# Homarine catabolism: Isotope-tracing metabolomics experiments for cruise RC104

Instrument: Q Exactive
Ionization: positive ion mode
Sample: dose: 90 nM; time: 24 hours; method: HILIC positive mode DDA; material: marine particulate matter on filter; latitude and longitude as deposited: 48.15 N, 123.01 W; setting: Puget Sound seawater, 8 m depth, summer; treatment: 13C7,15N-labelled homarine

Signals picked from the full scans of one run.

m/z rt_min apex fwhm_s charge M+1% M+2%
196.0804 7.71 9.3e3 41 - - -
352.2592 7.71 8.2e3 59 - - -
190.0896 7.74 2.5e4 22 - - -
256.2632 7.74 1.7e4 17 - - -
166.9749 7.74 1.6e4 65 - - -
112.0621 7.74 1.3e4 11 - - -
247.9065 7.74 1.1e4 7 - - -
141.9546 7.74 1.0e4 17 - - -
275.1752 7.74 8.4e3 44 - - -
144.0655 7.74 7.6e3 15 - - -
77.0392 7.74 6.5e3 8 - - -
118.4183 7.76 4.7e4 12 - - -
329.2797 7.76 1.7e4 135 - - -
156.1496 7.76 1.5e4 13 - - -
291.0684 7.76 8.5e3 26 - - -
250.0509 7.78 3.5e4 140 - - -
118.1768 7.78 2.1e4 9 - - -
347.1809 7.78 1.4e4 12 - - -
145.0971 7.80 1.8e4 10 - - -
296.0513 7.80 1.4e4 34 - - -
71.0692 7.80 1.2e4 9 - - -
248.9406 7.80 1.1e4 46 - - -
60.0581 7.82 2.9e4 15 - - -
342.1909 7.82 1.5e4 19 - - -
213.0944 7.82 1.4e4 25 - - -
223.0964 7.82 1.2e4 16 - - -
120.0867 7.84 3.4e4 16 - - -
216.0956 7.84 2.3e4 24 - - -
160.9014 7.84 2.2e4 25 - - -
211.1077 7.86 2.4e4 29 - - -
142.0691 7.86 2.2e4 19 - - -
118.0292 7.86 1.9e4 16 - - -
111.0556 7.89 1.9e4 24 - - -
242.2226 7.89 1.8e4 31 - - -
145.0784 7.91 3.8e4 11 - - -
102.0553 7.91 2.9e4 19 - - -
189.2074 7.91 2.6e4 19 - - -
356.1912 7.91 2.0e4 20 - - -
112.0872 7.91 1.6e4 153 - - -
235.1651 7.92 4.2e4 12 - - -
123.0970 7.92 2.5e4 13 - - -
172.0968 7.92 1.6e4 23 - - -
61.0404 7.94 3.2e4 17 - - -
66.0346 7.94 2.6e4 20 - - -
436.3420 7.94 1.8e4 36 - - -
97.0401 7.94 1.7e4 73 - - -
182.0845 7.94 1.2e4 25 - - -
118.1012 7.96 4.7e4 16 - - -
60.0582 7.96 3.2e4 11 - - -
133.0720 7.98 4.1e4 14 - - -
118.2058 7.98 3.9e4 16 - - -
96.0449 7.98 2.7e4 27 - - -
118.0688 7.98 2.7e4 13 - - -
118.1439 7.98 2.4e4 19 - - -
183.0764 8.00 2.9e4 19 - - -
112.0621 8.00 1.3e4 13 - - -
208.1696 8.00 1.2e4 127 - - -
226.1801 8.00 1.0e4 61 - - -
84.0580 8.02 4.3e4 51 - - -
149.0135 8.02 2.2e4 100 - - -
215.0888 8.02 1.9e4 28 - - -
192.9519 8.02 1.7e4 23 - - -
180.9517 8.02 1.6e4 31 - - -
234.1852 8.02 1.4e4 130 - - -
195.1217 8.02 1.2e4 14 - - -
65.0267 8.02 7.9e3 24 - - -
194.0458 8.05 3.0e4 24 - - -
290.2689 8.05 1.4e4 23 - - -
290.0857 8.05 1.0e4 11 - - -
198.1238 8.05 7.6e3 13 - - -
268.1038 8.07 4.2e4 19 - - -
60.0451 8.07 3.3e4 37 - - -
186.9439 8.07 3.1e4 63 - - -
256.1290 8.07 3.0e4 17 - - -
206.0967 8.07 2.9e4 17 - - -
255.9474 8.07 1.8e4 16 - - -
161.0921 8.07 1.7e4 52 - - -
230.2478 8.07 1.6e4 118 - - -
428.2755 8.07 1.5e4 11 - - -
256.1655 8.07 1.4e4 27 - - -
708.5117 8.07 1.2e4 7 - - -
178.0724 8.07 1.1e4 12 - - -
228.2322 8.07 1.1e4 11 - - -
342.0263 8.07 1.0e4 8 - - -
148.0393 8.07 1.0e4 106 - - -
231.1339 8.09 3.0e4 24 - - -
147.0917 8.09 1.9e4 86 - - -
124.0413 8.09 1.7e4 23 - - -
186.0387 8.09 1.6e4 13 - - -
382.0574 8.09 1.4e4 24 - - -
118.1216 8.09 1.2e4 7 - - -
205.0933 8.09 1.1e4 11 - - -
213.0950 8.09 7.7e3 11 - - -
199.1693 8.09 6.4e3 9 - - -
212.1433 8.11 3.0e4 119 - - -
240.1495 8.11 1.0e4 23 - - -
130.9666 8.11 8.8e3 39 - - -
217.1217 8.11 7.6e3 8 - - -
118.0633 8.14 2.9e4 11 - - -
291.0697 8.14 2.4e4 19 - - -
119.0605 8.14 1.7e4 19 - - -
193.0206 8.14 1.6e4 16 - - -
236.0731 8.14 1.4e4 40 - - -
296.0457 8.14 7.3e3 12 - - -
202.9182 8.14 6.2e3 22 - - -
88.0956 8.16 3.5e4 144 - - -
269.0880 8.16 3.4e4 18 - - -
164.0567 8.16 3.2e4 15 - - -
150.0584 8.16 2.4e4 20 - - -
123.9410 8.16 1.6e4 36 - - -
124.0395 8.16 1.3e4 17 - - -
396.3947 8.16 1.1e4 20 - - -
220.0580 8.16 1.0e4 9 - - -
276.9342 8.16 9.5e3 14 - - -
191.1107 8.18 2.4e4 105 - - -
103.0870 8.18 1.7e4 40 - - -
125.0711 8.18 1.1e4 29 - - -
117.1025 8.18 8.4e3 40 - - -
271.2491 8.18 8.3e3 11 - - -
73.0403 8.18 6.4e3 8 - - -
371.3267 8.18 6.1e3 9 - - -
128.0705 8.20 1.1e4 5 - - -
82.0532 8.20 1.1e4 121 - - -
133.0318 8.20 1.0e4 15 - - -
101.0795 8.20 6.2e3 16 - - -
314.1458 8.22 2.4e4 20 - - -
195.1225 8.22 9.3e3 22 - - -
307.0437 8.22 9.0e3 12 - - -
334.0894 8.22 7.8e3 29 - - -
358.2011 8.22 6.7e3 24 - - -
258.1449 8.25 1.5e4 22 - - -
172.1809 8.25 6.4e3 11 - - -
244.1907 8.25 5.8e3 12 - - -
144.1020 8.27 3.7e4 6 - - -
162.1124 8.27 3.3e4 7 - - -
100.0794 8.27 1.3e4 39 - - -
152.0706 8.27 1.2e4 4 - - -
139.9878 8.27 9.9e3 45 - - -
232.9369 8.27 8.8e3 27 - - -
244.2635 8.27 8.4e3 21 - - -
184.0030 8.27 8.1e3 46 - - -
123.0555 8.27 7.9e3 11 - - -
313.1756 8.27 6.8e3 15 - - -
184.1334 8.27 6.2e3 12 - - -
276.1554 8.32 2.2e4 37 - - -
128.0704 8.32 1.2e4 10 - - -
229.1991 8.32 8.9e3 28 - - -
176.1434 8.32 8.5e3 25 - - -
141.0311 8.34 5.3e4 26 - - -
340.0412 8.34 6.0e3 26 - - -
188.0270 8.36 1.4e4 27 - - -
186.0891 8.36 1.2e4 23 - - -
133.0761 8.36 1.1e4 17 - - -
258.1563 8.36 7.8e3 56 - - -
708.5110 8.36 6.9e3 10 - - -
233.0121 8.36 6.7e3 21 - - -
174.1238 8.39 1.3e4 28 - - -
148.0345 8.39 1.2e4 47 - - -
111.0668 8.39 7.4e3 43 - - -
148.9879 8.39 5.7e3 10 - - -
166.0499 8.41 2.2e4 47 - - -
218.8954 8.41 1.5e4 39 - - -
201.0250 8.41 1.1e4 22 - - -
184.9951 8.41 9.7e3 29 - - -
192.1747 8.41 9.0e3 88 - - -
166.0462 8.41 8.7e3 29 - - -
162.0761 8.41 8.7e3 38 - - -
224.1645 8.41 8.1e3 104 - - -
275.1753 8.41 8.0e3 15 - - -
129.9570 8.41 7.9e3 7 - - -
302.1961 8.41 6.7e3 14 - - -
139.0520 8.43 3.8e4 17 - - -
146.0811 8.43 2.9e4 14 - - -
128.0707 8.43 1.7e4 7 - - -
196.1081 8.43 1.6e4 18 - - -
137.6365 8.43 1.5e4 7 - - -
138.4752 8.43 1.4e4 13 - - -
141.1134 8.43 1.2e4 99 - - -
201.2074 8.43 8.0e3 44 - - -
205.0972 8.46 2.1e4 21 - - -
147.9593 8.46 1.9e4 51 - - -
208.1003 8.46 1.6e4 27 - - -
131.0816 8.46 1.2e4 33 - - -
313.8783 8.46 7.9e3 31 - - -
109.0764 8.46 7.8e3 30 - - -
154.0499 8.46 7.4e3 13 - - -
108.0685 8.46 7.2e3 20 - - -
156.9906 8.48 3.5e4 182 - - -
89.0715 8.48 1.4e4 84 - - -
180.1091 8.48 1.3e4 47 - - -
248.9407 8.48 1.2e4 44 - - -
93.0578 8.48 9.0e3 14 - - -
341.0365 8.48 9.0e3 44 - - -
170.1288 8.48 8.7e3 100 - - -
166.0863 8.48 6.9e3 17 - - -
174.1125 8.50 4.0e4 24 - - -
247.9066 8.50 1.2e4 32 - - -
110.0604 8.50 9.6e3 45 - - -
272.1426 8.50 8.5e3 14 - - -
126.1027 8.50 7.2e3 10 - - -
166.9801 8.50 5.8e3 10 - - -
296.0455 8.50 5.8e3 13 - - -
128.0707 8.53 2.7e4 6 - - -
127.0867 8.53 1.0e4 114 - - -
173.1285 8.53 8.7e3 49 - - -
253.9235 8.53 7.7e3 27 - - -
216.0664 8.53 7.3e3 32 - - -
165.0698 8.53 7.3e3 11 - - -
163.0753 8.53 6.7e3 35 - - -
118.1229 8.53 6.6e3 30 - - -
132.1496 8.53 6.3e3 6 - - -
160.1081 8.55 1.3e4 27 - - -
284.8672 8.55 8.5e3 37 - - -
252.0252 8.55 7.3e3 39 - - -
168.1230 8.55 7.2e3 40 - - -
271.2492 8.55 7.0e3 34 - - -
163.9365 8.55 6.4e3 18 - - -
288.2896 8.55 6.2e3 31 - - -
244.1907 8.55 6.0e3 22 - - -
151.0966 8.58 7.0e3 32 - - -
159.1686 8.58 5.8e3 13 - - -
188.0706 8.60 1.7e4 21 - - -
136.9499 8.60 1.5e4 41 - - -
400.8873 8.60 1.3e4 29 - - -
317.1341 8.60 1.2e4 31 - - -
184.8890 8.60 1.1e4 43 - - -
159.0917 8.60 1.0e4 30 - - -
129.9569 8.60 8.9e3 15 - - -
312.2295 8.60 7.4e3 26 - - -
392.2874 8.60 6.9e3 23 - - -
204.1054 8.60 6.9e3 20 - - -
123.0554 8.60 6.4e3 10 - - -
168.9460 8.62 5.0e4 45 - - -
203.9557 8.62 4.0e4 48 - - -
106.9719 8.62 2.0e4 55 - - -
159.0764 8.62 8.8e3 33 - - -
143.5251 8.62 7.2e3 9 - - -
244.0791 8.62 7.1e3 19 - - -
142.6400 8.62 6.8e3 11 - - -
117.1389 8.62 6.4e3 24 - - -
100.0857 8.62 6.0e3 26 - - -
78.9563 8.65 4.4e4 108 - - -
256.0589 8.65 2.4e4 110 - - -
268.8932 8.65 2.2e4 36 - - -
250.8916 8.65 1.5e4 35 - - -
146.9256 8.65 1.3e4 51 - - -
162.9070 8.65 1.3e4 29 - - -
165.0635 8.65 9.0e3 12 - - -
201.1347 8.65 7.1e3 10 - - -
226.9365 8.65 7.0e3 35 - - -
114.1046 8.65 6.6e3 35 - - -
223.0365 8.67 1.1e4 57 - - -
222.0972 8.67 9.8e3 34 - - -
180.1139 8.67 8.4e3 19 - - -
308.8857 8.67 7.1e3 33 - - -
150.0266 8.67 5.8e3 28 - - -
202.9216 8.69 5.2e4 37 - - -
234.9177 8.69 3.4e4 35 - - -
236.1603 8.69 2.4e4 18 - - -
266.0746 8.69 2.4e4 17 - - -
100.0397 8.69 2.2e4 52 - - -
184.9200 8.69 1.9e4 44 - - -
188.0270 8.69 1.7e4 22 - - -
120.9724 8.69 1.5e4 40 - - -
160.9014 8.69 1.5e4 52 - - -
356.0061 8.69 1.2e4 26 - - -
274.9360 8.69 1.2e4 30 - - -
178.9030 8.69 1.0e4 33 - - -
200.0894 8.69 1.0e4 20 - - -
184.1809 8.69 9.7e3 69 - - -
80.9485 8.69 9.3e3 40 - - -
186.0761 8.69 8.4e3 31 - - -
162.9291 8.72 4.0e4 50 - - -
144.0785 8.72 3.0e4 16 - - -
96.9577 8.72 1.8e4 44 - - -
235.0803 8.72 1.7e4 140 - - -
122.0065 8.72 1.5e4 48 - - -
179.1211 8.72 1.5e4 20 - - -
224.0706 8.72 1.4e4 18 - - -
290.0344 8.72 1.4e4 41 - - -
267.1549 8.72 1.3e4 45 - - -
296.9180 8.72 1.0e4 31 - - -
274.9102 8.72 1.0e4 41 - - -
177.1081 8.72 9.4e3 27 - - -
362.0230 8.72 9.1e3 24 - - -
182.1176 8.72 8.0e3 50 - - -
131.1625 8.72 7.1e3 38 - - -
158.0812 8.74 3.9e4 23 - - -
180.1181 8.74 2.9e4 22 - - -
88.0398 8.74 1.1e4 20 - - -
143.0396 8.74 8.5e3 40 - - -
113.0713 8.74 7.6e3 119 - - -
212.0328 8.76 2.3e4 114 - - -
83.0658 8.76 1.6e4 57 - - -
157.0285 8.76 1.4e4 119 - - -
162.9844 8.76 1.3e4 71 - - -
153.0507 8.76 1.2e4 56 - - -
206.1387 8.76 1.1e4 34 - - -
179.0103 8.76 7.6e3 25 - - -
304.9369 8.76 7.5e3 15 - - -
106.0752 8.76 6.9e3 14 - - -
132.1497 8.76 6.8e3 12 - - -
176.1048 8.78 4.3e4 19 - - -
221.0842 8.78 4.1e4 19 - - -
170.1176 8.78 2.9e4 24 - - -
176.0917 8.78 2.0e4 20 - - -
176.1111 8.78 1.3e4 22 - - -
82.0657 8.78 1.0e4 19 - - -
213.9311 8.78 9.8e3 35 - - -
157.1700 8.78 8.6e3 44 - - -
287.9742 8.78 8.4e3 31 - - -
102.0918 8.81 4.8e4 34 - - -
179.1145 8.81 2.0e4 13 - - -
195.0879 8.81 1.6e4 182 - - -
218.0025 8.81 1.3e4 13 - - -
159.0652 8.81 1.1e4 15 - - -
225.1458 8.81 8.0e3 9 - - -
105.0681 8.81 6.9e3 25 - - -
196.0206 8.83 4.8e4 12 - - -
210.1098 8.83 3.0e4 16 - - -
240.1567 8.83 2.1e4 13 - - -
175.0357 8.83 1.4e4 12 - - -
179.1045 8.83 1.3e4 15 - - -
167.0677 8.83 1.3e4 17 - - -
358.2011 8.83 7.1e3 8 - - -
187.1077 8.83 6.8e3 22 - - -
63.0641 8.83 6.8e3 10 - - -
140.9972 8.83 6.0e3 9 - - -
110.0352 8.85 3.1e4 18 - - -
182.0785 8.85 2.5e4 16 - - -
325.0880 8.85 2.0e4 8 - - -
183.0626 8.85 1.7e4 17 - - -
213.1094 8.85 1.6e4 13 - - -
206.0250 8.85 1.0e4 15 - - -
215.0651 8.85 9.4e3 16 - - -
199.1693 8.85 7.1e3 10 - - -
153.0407 8.87 3.9e4 18 - - -
190.0508 8.87 2.2e4 14 - - -
255.1199 8.87 1.6e4 17 - - -
204.0867 8.87 1.5e4 42 - - -
436.2693 8.87 1.5e4 35 - - -
84.0814 8.87 1.3e4 28 - - -
188.1281 8.87 1.0e4 62 - - -
152.5427 8.87 9.3e3 16 - - -
371.3266 8.87 7.9e3 41 - - -
332.1855 8.87 7.1e3 18 - - -
272.0566 8.87 6.9e3 9 - - -
158.1652 8.89 5.2e4 213 - - -
187.1441 8.89 1.6e4 87 - - -
215.0886 8.89 1.4e4 17 - - -
243.2067 8.89 1.2e4 69 - - -
265.8711 8.89 1.1e4 8 - - -
294.2022 8.89 1.1e4 13 - - -
267.8692 8.89 1.0e4 6 - - -
173.0921 8.89 9.4e3 26 - - -
193.1336 8.89 9.1e3 88 - - -
142.1227 8.89 8.5e3 107 - - -
137.1074 8.89 7.6e3 100 - - -
237.1463 8.89 7.5e3 10 - - -
156.0574 8.89 7.4e3 13 - - -
130.9666 8.89 7.3e3 15 - - -
167.9218 8.92 3.4e4 59 - - -
179.0849 8.92 2.9e4 16 - - -
198.1119 8.92 1.8e4 18 - - -
121.0404 8.92 1.7e4 16 - - -
213.1266 8.92 1.5e4 12 - - -
96.0448 8.92 7.7e3 50 - - -
244.2635 8.92 7.3e3 8 - - -
201.1962 8.92 6.2e3 25 - - -
165.9239 8.94 3.6e4 56 - - -
335.9850 8.94 1.2e4 12 - - -
240.9259 8.94 1.0e4 10 - - -
199.8996 8.94 9.5e3 8 - - -
337.9829 8.94 8.4e3 12 - - -
242.9239 8.94 8.1e3 9 - - -
201.8973 8.94 7.5e3 7 - - -
142.8693 8.96 2.8e4 15 - - -
140.8712 8.96 2.6e4 58 - - -
198.0795 8.96 1.6e4 33 - - -
376.8631 8.96 1.4e4 45 - - -
83.0561 8.96 1.4e4 61 - - -
353.7872 8.96 1.3e4 12 - - -
215.0889 8.96 1.2e4 40 - - -
65.0267 8.96 9.1e3 28 - - -
97.0846 8.96 8.7e3 67 - - -
206.1023 8.96 7.8e3 8 - - -
108.0685 8.96 7.1e3 28 - - -
330.7114 8.96 7.0e3 9 - - -
144.0785 8.96 6.1e3 12 - - -
122.0313 8.98 3.9e4 16 - - -
213.1267 8.98 1.3e4 5 - - -
355.7851 8.98 1.2e4 14 - - -
171.0764 8.98 8.8e3 20 - - -
190.0897 8.98 7.3e3 11 - - -
159.0303 8.98 7.1e3 8 - - -
120.6884 8.98 7.0e3 9 - - -
121.3770 8.98 6.1e3 10 - - -
520.3551 9.00 3.2e4 55 - - -
109.1015 9.00 6.6e3 9 - - -
82.0657 9.00 6.3e3 40 - - -
